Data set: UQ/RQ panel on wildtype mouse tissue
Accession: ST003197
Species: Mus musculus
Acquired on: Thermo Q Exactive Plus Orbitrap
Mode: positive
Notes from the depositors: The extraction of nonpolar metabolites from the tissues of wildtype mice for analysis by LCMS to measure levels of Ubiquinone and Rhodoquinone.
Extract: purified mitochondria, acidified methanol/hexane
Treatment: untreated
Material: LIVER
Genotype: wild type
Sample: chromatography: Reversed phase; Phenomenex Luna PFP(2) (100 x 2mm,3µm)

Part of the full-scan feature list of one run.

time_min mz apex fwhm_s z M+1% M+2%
1.18 856.587 2.2e4 2 - - -
1.18 863.556 1.7e4 3 - - -
1.19 880.606 2.2e4 3 - - -
1.20 883.521 1.8e4 8 - - -
1.20 884.522 2.2e4 21 - - -
1.20 863.568 2.2e4 2 - - -
1.20 880.581 1.8e4 3 - - -
1.20 856.567 1.7e4 1 - - -
1.21 600.508 2.3e4 4 - - -
1.21 856.586 2.3e4 2 - - -
1.22 709.512 2.3e4 12 - - -
1.22 658.510 3.0e4 6 1 39 23
1.23 886.546 3.1e4 7 - - -
1.23 768.844 1.6e4 3 - - -
1.23 862.535 2.0e4 1 - - -
1.24 880.604 2.4e4 7 - - -
1.24 863.561 2.0e4 1 - - -
1.24 849.630 1.8e4 2 - - -
1.25 602.523 2.7e4 70 - - -
1.25 730.556 2.6e4 5 - - -
1.25 848.646 3.7e4 2 - - -
1.25 741.523 2.4e4 3 - - -
1.25 874.505 2.1e4 2 - - -
1.26 614.484 3.5e4 7 1 38 -
1.26 863.564 1.9e4 2 - - -
1.27 852.509 2.1e4 5 - - -
1.27 848.621 2.0e4 1 - - -
1.28 730.561 2.6e4 8 - - -
1.28 882.496 1.6e4 1 - - -
1.28 720.550 3.8e4 100 - - -
1.28 805.573 4.7e4 3 - - -
1.28 631.558 2.5e4 27 - - -
1.28 600.511 2.4e4 2 - - -
1.28 843.528 1.8e4 25 - - -
1.29 789.639 2.6e4 2 - - -
1.29 861.524 2.5e4 10 - - -
1.29 862.538 2.0e4 3 - - -
1.29 752.556 2.3e4 5 - - -
1.30 877.559 2.0e4 2 - - -
1.30 856.565 2.0e4 5 - - -
1.30 754.544 2.6e4 34 - - -
1.31 816.549 1.8e4 16 - - -
1.31 832.252 1.9e4 2 - - -
1.32 863.569 1.8e4 2 - - -
1.32 862.541 1.8e4 2 - - -
1.32 928.578 2.0e4 36 - - -
1.32 850.552 1.6e4 1 - - -
1.33 882.490 1.7e4 3 - - -
1.33 886.549 3.1e4 19 - - -
1.33 863.557 2.0e4 4 - - -
1.34 928.773 3.5e4 7 1 61 -
1.34 882.505 1.6e4 5 - - -
1.34 861.517 2.3e4 3 - - -
1.34 758.798 2.0e4 19 - - -
1.34 822.590 2.0e4 18 1 37 -
1.34 931.517 3.0e4 12 1 55 -
1.35 709.517 2.0e4 3 - - -
1.35 856.587 2.2e4 2 - - -
1.36 852.510 2.6e4 4 - - -
1.36 768.777 1.6e4 4 - - -
1.37 620.438 2.5e4 75 - - -
1.38 768.846 1.9e4 8 - - -
1.38 874.512 2.3e4 3 - - -
1.38 862.542 1.7e4 6 - - -
1.38 880.582 1.9e4 2 - - -
1.39 852.523 2.0e4 2 - - -
1.39 600.496 1.6e4 1 - - -
1.39 902.576 5.5e4 12 - - -
1.39 848.553 1.7e4 1 - - -
1.39 860.499 3.1e4 9 - - -
1.39 861.531 2.5e4 3 - - -
1.39 741.527 2.3e4 31 - - -
1.39 778.556 1.7e4 62 - - -
1.40 884.524 2.3e4 8 - - -
1.40 877.563 2.3e4 8 - - -
1.40 856.583 2.1e4 2 - - -
1.40 943.489 1.8e4 22 1 39 -
1.40 861.520 2.4e4 2 - - -
1.41 863.562 1.8e4 3 - - -
1.41 752.555 2.3e4 3 - - -
1.41 832.247 2.2e4 19 - - -
1.42 912.564 2.6e4 37 - - -
1.42 877.554 1.9e4 2 - - -
1.43 600.511 1.9e4 1 - - -
1.43 844.542 1.9e4 1 - - -
1.43 880.583 1.8e4 3 - - -
1.43 833.242 2.3e4 22 - - -
1.44 789.631 3.3e4 24 - - -
1.44 758.275 2.5e4 60 - - -
1.44 882.503 1.7e4 4 - - -
1.45 868.496 1.7e4 4 1 67 -
1.45 600.497 1.7e4 2 - - -
1.45 854.563 2.0e4 3 1 61 -
1.45 709.513 2.4e4 49 - - -
1.45 852.507 2.3e4 13 - - -
1.46 877.551 2.1e4 1 - - -
1.47 862.665 4.2e4 1 - - -
1.47 884.518 2.2e4 4 - - -
1.48 929.764 1.9e4 1 - - -
1.48 880.604 2.2e4 1 - - -
1.50 850.556 1.9e4 2 - - -
1.50 854.578 1.9e4 3 - - -
1.50 819.599 3.5e4 2 - - -
1.50 860.503 3.1e4 4 - - -
1.51 868.479 2.1e4 3 - - -
1.51 928.771 3.6e4 38 - - -
1.51 840.552 3.5e4 64 - - -
1.51 600.500 1.8e4 4 - - -
1.51 863.561 1.7e4 2 - - -
1.52 748.571 2.0e4 34 - - -
1.52 861.526 2.9e4 16 - - -
1.52 874.516 2.0e4 3 - - -
1.52 752.549 1.7e4 2 - - -
1.52 816.549 1.6e4 3 - - -
1.53 604.537 2.9e4 59 - - -
1.53 854.566 2.0e4 2 - - -
1.53 880.583 1.7e4 1 - - -
1.53 882.506 1.6e4 5 - - -
1.53 856.561 1.9e4 2 - - -
1.53 884.516 1.8e4 1 - - -
1.53 758.798 1.8e4 9 - - -
1.54 877.561 2.5e4 5 - - -
1.54 880.605 2.0e4 1 - - -
1.55 752.548 1.7e4 2 - - -
1.55 854.577 1.9e4 2 - - -
1.56 868.493 1.8e4 7 - - -
1.56 757.560 2.2e4 26 - - -
1.57 768.263 2.4e4 50 - - -
1.57 877.552 2.1e4 1 - - -
1.57 852.518 1.9e4 2 - - -
1.58 768.778 2.1e4 10 - - -
1.58 821.597 2.8e4 4 - - -
1.58 861.540 2.0e4 1 - - -
1.58 863.560 1.9e4 10 - - -
1.59 743.545 2.4e4 20 - - -
1.59 856.579 2.2e4 2 - - -
1.59 758.797 1.8e4 9 - - -
1.60 931.519 2.9e4 17 - - -
1.60 874.513 2.1e4 4 1 69 -
1.60 600.511 2.0e4 6 - - -
1.60 854.578 1.8e4 3 - - -
1.61 878.583 2.6e4 15 - - -
1.61 822.588 2.0e4 4 - - -
1.62 631.558 2.5e4 21 - - -
1.62 832.245 2.2e4 16 - - -
1.62 653.547 3.3e4 165 - - -
1.63 880.582 1.8e4 4 - - -
1.63 902.572 4.8e4 10 - - -
1.63 600.495 1.8e4 1 - - -
1.64 816.550 1.8e4 9 - - -
1.64 863.575 1.9e4 1 - - -
1.66 600.502 1.8e4 4 - - -
1.67 854.576 1.8e4 1 - - -
1.67 688.538 1.8e4 4 - - -
1.67 789.636 2.8e4 2 - - -
1.67 821.592 2.6e4 27 - - -
1.67 912.571 2.3e4 3 - - -
1.69 884.523 2.7e4 13 - - -
1.69 768.845 2.4e4 31 - - -
1.69 880.583 2.0e4 6 - - -
1.69 822.591 1.6e4 2 - - -
1.69 874.507 2.1e4 1 - - -
1.69 931.511 2.0e4 1 - - -
1.69 880.607 1.7e4 2 - - -
1.69 902.586 4.2e4 1 - - -
1.69 856.582 2.2e4 2 - - -
1.70 931.525 2.0e4 2 - - -
1.70 862.538 2.0e4 8 - - -
1.70 943.480 1.9e4 1 - - -
1.71 839.546 3.6e4 2 - - -
1.71 768.322 2.0e4 1 - - -
1.71 752.547 1.8e4 2 1 58 -
1.71 957.526 1.6e4 9 - - -
1.71 882.507 1.7e4 9 - - -
1.71 944.492 1.7e4 7 - - -
1.72 752.558 2.1e4 2 - - -
1.73 665.461 2.5e4 46 - - -
1.73 943.488 2.4e4 14 - - -
1.73 868.489 2.4e4 6 - - -
1.73 929.770 2.4e4 10 - - -
1.73 854.567 1.9e4 3 - - -
1.74 856.564 2.4e4 3 - - -
1.74 944.486 2.0e4 6 1 64 -
1.74 832.252 2.0e4 2 - - -
1.74 874.494 2.8e4 10 - - -
1.75 886.547 2.9e4 8 - - -
1.75 928.565 1.6e4 2 - - -
1.75 860.504 3.6e4 75 - - -
1.76 926.517 3.6e4 77 - - -
1.76 868.504 2.0e4 2 - - -
1.76 863.553 2.0e4 4 - - -
1.76 852.505 3.9e4 20 1 54 -
1.76 884.518 2.5e4 3 - - -
1.76 844.541 2.5e4 2 1 62 -
1.76 883.522 2.0e4 3 - - -
1.77 856.536 2.1e4 2 - - -
1.77 954.788 1.9e4 87 1 45 -
1.77 862.534 1.7e4 8 - - -
1.78 844.535 2.9e4 25 - - -
1.78 831.579 2.7e4 2 - - -
1.78 929.772 2.1e4 15 - - -
1.78 854.555 1.6e4 1 - - -
1.78 931.517 2.1e4 4 - - -
1.79 927.518 2.5e4 17 - - -
1.79 842.520 4.1e4 19 1 69 -
1.79 886.544 2.9e4 4 - - -
1.79 868.498 2.2e4 2 - - -
1.80 942.486 2.5e4 34 - - -
1.80 884.521 2.4e4 31 - - -
1.81 868.486 2.0e4 1 - - -
1.81 863.554 1.9e4 5 - - -
1.82 856.563 1.6e4 2 - - -
1.82 903.567 2.0e4 1 - - -
1.83 874.506 2.8e4 7 1 58 -
1.83 681.487 2.3e4 7 1 34 -
1.83 861.524 2.5e4 3 - - -
1.83 600.510 3.0e4 21 - - -
1.83 868.500 1.9e4 2 - - -
1.84 730.556 1.8e4 2 1 54 -
1.84 752.561 2.2e4 4 - - -
1.84 902.571 4.1e4 13 1 45 -
1.85 822.592 1.8e4 12 - - -
1.86 752.552 2.1e4 3 - - -
1.86 816.551 1.8e4 22 - - -
1.86 722.506 1.8e4 7 - - -
1.86 900.548 1.7e4 4 - - -
1.87 868.495 2.0e4 3 - - -
1.87 832.245 2.2e4 6 - - -
1.87 850.548 1.7e4 2 - - -
1.88 875.516 1.6e4 9 - - -
1.88 829.549 1.7e4 5 - - -
1.88 877.561 2.3e4 24 - - -
1.88 768.778 2.0e4 14 - - -
1.88 758.797 1.9e4 18 - - -
1.89 878.581 2.6e4 7 - - -
1.89 861.526 2.5e4 20 - - -
1.89 856.565 1.8e4 1 - - -
1.89 752.561 2.0e4 2 1 41 -
1.89 863.574 1.8e4 2 - - -
1.91 874.491 2.2e4 2 - - -
1.91 880.581 1.9e4 9 - - -
1.91 903.569 2.0e4 3 - - -
1.92 854.566 2.4e4 11 - - -
1.93 777.558 1.6e4 12 - - -
1.93 822.586 1.7e4 9 - - -
1.93 943.497 1.6e4 1 - - -
1.94 850.550 1.8e4 1 - - -
1.94 856.561 2.1e4 2 - - -
1.95 929.759 2.1e4 1 - - -
1.96 874.487 2.0e4 1 - - -
1.96 942.482 1.9e4 3 - - -
1.96 927.519 2.0e4 2 - - -
1.96 908.627 1.8e4 2 - - -
1.97 768.846 2.1e4 1 - - -
1.97 854.579 1.8e4 1 - - -
1.98 929.761 2.0e4 2 - - -
1.98 902.571 4.0e4 1 - - -
1.98 903.595 2.4e4 6 - - -
1.98 743.544 2.0e4 21 - - -
1.99 931.530 2.0e4 1 - - -
1.99 852.505 2.3e4 1 - - -
2.00 881.500 1.6e4 1 - - -
2.00 886.548 2.6e4 18 - - -
2.00 942.490 2.0e4 6 - - -
2.00 856.587 2.3e4 1 - - -
2.00 868.497 1.9e4 3 - - -
2.01 768.661 4.4e4 1 - - -
2.01 928.578 1.6e4 27 - - -
2.02 768.845 1.9e4 2 - - -
2.02 854.565 1.9e4 4 - - -
2.02 856.563 1.9e4 3 - - -
2.03 880.582 1.7e4 6 - - -
2.03 863.558 1.9e4 5 - - -
2.03 943.490 1.9e4 9 - - -
2.04 768.265 1.9e4 5 - - -
2.04 758.344 1.6e4 2 - - -
2.05 891.592 1.7e4 2 - - -
2.05 850.547 1.9e4 3 - - -
2.05 854.577 1.7e4 1 - - -
2.05 768.845 1.7e4 1 - - -
2.06 768.663 3.8e4 1 - - -
2.06 928.763 2.9e4 1 - - -
2.06 730.569 2.2e4 1 - - -
2.07 874.515 1.8e4 2 - - -
2.07 862.528 1.8e4 1 - - -
2.08 832.247 2.2e4 7 - - -
2.08 882.498 1.6e4 2 - - -
2.08 842.520 2.9e4 6 - - -
2.08 852.518 2.4e4 6 1 46 -
2.08 759.215 2.3e4 109 - - -
2.08 929.777 2.0e4 3 1 41 -
2.09 903.592 2.5e4 5 - - -
2.09 821.584 2.3e4 2 - - -
2.09 730.560 1.9e4 2 - - -
2.09 883.525 1.6e4 9 - - -
2.09 850.554 1.9e4 3 - - -
2.09 854.566 1.9e4 5 - - -
2.09 863.555 1.7e4 6 - - -
2.10 600.511 2.5e4 7 - - -
2.10 931.526 2.0e4 2 - - -
2.10 929.760 2.0e4 2 - - -
2.10 814.686 2.4e4 57 - - -
2.11 730.557 2.1e4 2 - - -
2.11 768.845 1.8e4 7 - - -
2.12 856.566 2.3e4 2 - - -
2.12 874.505 1.9e4 2 1 60 -
2.12 868.502 1.6e4 5 - - -
2.12 816.552 1.7e4 9 - - -
2.12 856.588 2.5e4 2 - - -
2.12 822.587 1.8e4 6 - - -
2.13 903.589 2.3e4 1 - - -
2.13 852.529 2.1e4 2 - - -
2.14 903.567 2.0e4 2 - - -
2.15 874.517 1.8e4 1 - - -
2.15 900.745 1.6e4 59 - - -
2.15 863.569 1.6e4 2 - - -
2.15 752.559 2.4e4 17 - - -
2.15 821.592 2.4e4 15 - - -
2.16 832.246 2.2e4 8 - - -
2.16 848.549 1.9e4 7 - - -
2.16 758.854 2.3e4 169 - - -
2.17 842.515 2.9e4 2 - - -
2.17 852.511 2.4e4 1 1 53 -
2.17 829.553 2.6e4 16 - - -
2.17 942.488 1.9e4 14 - - -
2.18 856.592 3.1e4 4 - - -
2.18 754.543 2.0e4 12 - - -
2.18 768.266 1.7e4 13 - - -
2.18 758.275 2.3e4 28 - - -
2.19 854.573 2.5e4 9 - - -
2.19 929.771 2.3e4 29 - - -
2.19 850.555 1.9e4 4 - - -
2.19 819.579 2.1e4 17 - - -
2.20 822.586 2.0e4 16 - - -
2.20 730.561 2.2e4 12 - - -
2.20 874.515 2.2e4 5 1 52 -
2.20 752.550 2.0e4 1 1 65 -
2.22 852.530 2.0e4 3 - - -
2.22 758.797 1.8e4 11 - - -
2.22 843.525 1.9e4 17 - - -
2.22 789.622 3.0e4 1 - - -
2.23 861.518 2.0e4 2 - - -
2.23 856.566 2.2e4 2 - - -
2.23 902.587 4.4e4 1 1 64 -
2.23 868.518 1.6e4 1 - - -
2.24 852.532 1.8e4 2 - - -
2.24 856.589 2.0e4 2 - - -
2.24 927.518 2.2e4 27 - - -
2.25 852.513 2.0e4 5 - - -
2.26 928.576 1.8e4 25 - - -
2.26 880.583 1.6e4 8 - - -
2.26 863.555 1.7e4 21 - - -
2.27 861.527 2.1e4 5 - - -
2.27 768.845 1.7e4 8 - - -
2.27 844.535 2.2e4 6 - - -
2.27 872.712 1.8e4 12 - - -
2.28 861.512 2.4e4 2 - - -
2.28 874.514 2.0e4 4 - - -
2.28 850.552 1.8e4 2 - - -
2.29 758.274 2.1e4 2 - - -
2.30 778.562 1.8e4 5 - - -
2.30 942.489 2.0e4 20 - - -
2.30 862.539 1.9e4 11 - - -
2.30 929.762 2.1e4 3 - - -
2.30 931.517 2.5e4 55 - - -
2.31 789.632 3.2e4 5 - - -
2.31 748.574 1.6e4 5 - - -
2.32 834.239 1.6e4 126 - - -
2.32 878.575 2.4e4 1 - - -
2.33 861.519 2.0e4 1 - - -
2.34 886.542 2.3e4 2 - - -
2.34 903.595 2.7e4 3 - - -
2.34 768.661 3.3e4 2 - - -
2.34 856.584 1.6e4 2 - - -
2.34 902.571 5.0e4 25 - - -
2.35 852.527 1.8e4 5 - - -
2.36 821.594 2.0e4 1 - - -
2.36 880.580 1.7e4 16 - - -
2.36 874.507 2.1e4 3 1 65 -
2.37 861.529 2.4e4 1 - - -
2.37 850.553 1.8e4 3 - - -
2.38 789.634 3.1e4 5 - - -
2.38 821.592 1.8e4 1 - - -
2.39 844.541 2.0e4 1 - - -
2.40 832.247 2.1e4 8 - - -
2.41 856.565 1.8e4 5 - - -
2.42 816.552 1.9e4 30 - - -
2.43 861.526 2.2e4 3 - - -
2.43 768.661 2.8e4 1 - - -
2.45 902.581 4.9e4 3 - - -
2.45 832.245 2.1e4 9 - - -
2.46 903.591 2.9e4 7 - - -
2.47 850.551 1.9e4 5 - - -
2.47 758.271 2.2e4 2 - - -
2.47 900.545 1.7e4 12 - - -
2.48 776.560 3.4e4 64 - - -
2.48 902.569 4.7e4 2 - - -
2.48 874.511 1.8e4 5 1 68 -
2.49 709.512 2.3e4 25 - - -
2.49 822.578 1.7e4 1 - - -
